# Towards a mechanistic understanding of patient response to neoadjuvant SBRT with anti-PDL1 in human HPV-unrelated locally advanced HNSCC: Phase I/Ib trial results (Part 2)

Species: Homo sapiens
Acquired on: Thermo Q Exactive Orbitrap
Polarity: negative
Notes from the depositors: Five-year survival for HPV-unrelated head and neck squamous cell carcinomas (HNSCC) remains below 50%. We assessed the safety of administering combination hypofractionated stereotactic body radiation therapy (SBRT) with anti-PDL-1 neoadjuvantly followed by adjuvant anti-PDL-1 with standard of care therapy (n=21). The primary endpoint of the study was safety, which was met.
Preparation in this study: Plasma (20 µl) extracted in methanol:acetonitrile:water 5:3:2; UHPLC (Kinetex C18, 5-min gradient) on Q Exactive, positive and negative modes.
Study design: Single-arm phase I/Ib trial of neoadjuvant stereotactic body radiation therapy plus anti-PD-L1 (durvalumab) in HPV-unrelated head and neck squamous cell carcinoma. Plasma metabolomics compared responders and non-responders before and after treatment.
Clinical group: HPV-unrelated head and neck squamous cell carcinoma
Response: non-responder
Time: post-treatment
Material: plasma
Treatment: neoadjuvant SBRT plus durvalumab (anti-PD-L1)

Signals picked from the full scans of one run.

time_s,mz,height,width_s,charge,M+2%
12,218.959,8.3e3,22,-,-
12,197.807,2.1e4,8,-,-
12,195.810,1.5e4,9,-,-
12,199.804,9.9e3,13,-,-
12,115.002,7.0e3,6,-,-
12,129.018,5.8e3,4,-,-
13,164.082,4.2e3,5,-,-
14,175.951,5.0e3,5,-,-
14,153.055,4.9e3,9,-,-
14,134.023,4.9e3,5,-,-
14,192.077,4.6e3,8,-,-
14,152.034,4.3e3,2,-,-
15,102.063,4.7e3,7,-,-
15,145.014,6.0e3,10,-,-
15,153.091,3.9e3,4,-,-
16,146.071,5.5e3,17,-,-
16,116.042,5.1e3,4,-,-
16,144.998,3.0e4,18,-,-
16,159.978,1.4e4,19,-,-
16,109.014,7.0e3,10,-,-
16,232.921,5.3e3,8,-,-
16,165.930,5.3e3,4,-,-
16,167.056,5.0e3,7,-,-
16,213.149,4.8e3,5,-,-
16,158.938,4.3e3,5,-,-
17,190.928,9.5e3,22,-,-
17,154.897,4.7e3,5,-,-
17,139.075,3.8e3,5,-,-
18,145.999,5.4e3,9,-,-
19,130.982,4.5e4,19,-,-
19,270.975,1.3e4,17,-,-
19,148.948,8.8e3,19,-,-
19,115.002,7.7e3,12,-,-
19,187.987,6.8e3,9,-,-
19,238.953,6.6e3,16,-,-
19,120.953,5.7e3,9,-,-
19,118.028,4.5e3,15,-,-
19,194.923,4.4e3,4,-,-
19,155.960,1.0e4,18,-,-
19,189.966,7.9e3,17,-,-
19,282.936,6.0e3,6,-,-
19,156.998,3.7e3,4,-,-
20,288.936,6.5e3,6,-,-
20,133.014,5.1e3,9,-,-
20,159.938,4.7e3,14,-,-
20,172.993,1.4e5,19,-,-
20,158.977,1.3e5,19,-,-
20,187.009,1.0e5,18,1,13
20,201.025,6.8e4,19,1,-
20,178.942,4.1e4,17,-,-
20,189.974,3.6e4,19,-,-
20,224.938,2.2e4,19,-,-
20,178.948,2.1e4,18,-,-
20,318.929,2.0e4,17,-,-
20,208.960,1.6e4,17,-,-
20,276.919,1.5e4,17,-,-
20,102.987,1.5e4,18,-,-
20,176.959,1.4e4,17,-,-
20,180.939,1.4e4,17,-,-
20,206.979,1.3e4,17,-,-
20,332.945,1.2e4,16,-,-
20,150.953,1.1e4,16,-,-
20,204.966,1.0e4,19,-,-
20,260.941,7.6e3,17,-,-
20,151.951,7.4e3,14,-,-
20,302.952,6.8e3,11,-,-
20,139.039,6.5e3,19,-,-
20,119.961,6.4e3,14,-,-
20,190.967,6.4e3,10,-,-
20,161.947,6.4e3,17,-,-
20,189.979,6.3e3,9,-,-
20,161.979,5.9e3,17,-,-
20,130.058,5.7e3,9,-,-
20,146.996,5.4e3,16,-,-
20,152.944,5.0e3,2,-,-
20,190.986,4.9e3,8,-,-
21,131.035,1.6e4,10,-,-
21,336.902,5.8e3,8,-,-
21,261.942,5.3e3,7,-,-
21,96.031,5.0e3,3,-,-
22,83.995,6.5e3,22,-,-
22,100.014,5.0e3,3,-,-
22,128.009,4.5e3,6,-,-
22,148.014,7.2e3,2,-,-
22,102.001,6.3e3,3,-,-
22,106.016,5.9e3,6,-,-
23,121.941,8.4e3,17,-,-
23,246.886,8.1e3,24,-,-
23,192.958,7.7e3,24,-,-
23,284.990,6.4e3,14,-,-
23,108.027,6.1e3,9,-,-
23,172.976,5.5e3,4,-,-
24,304.914,1.7e4,17,-,-
24,131.035,1.2e4,9,-,-
24,190.975,1.1e4,12,-,-
24,222.976,7.4e3,19,-,-
24,203.982,6.3e3,16,-,-
24,151.039,6.0e3,15,-,-
24,255.822,5.1e3,3,-,-
24,164.926,7.4e4,19,-,-
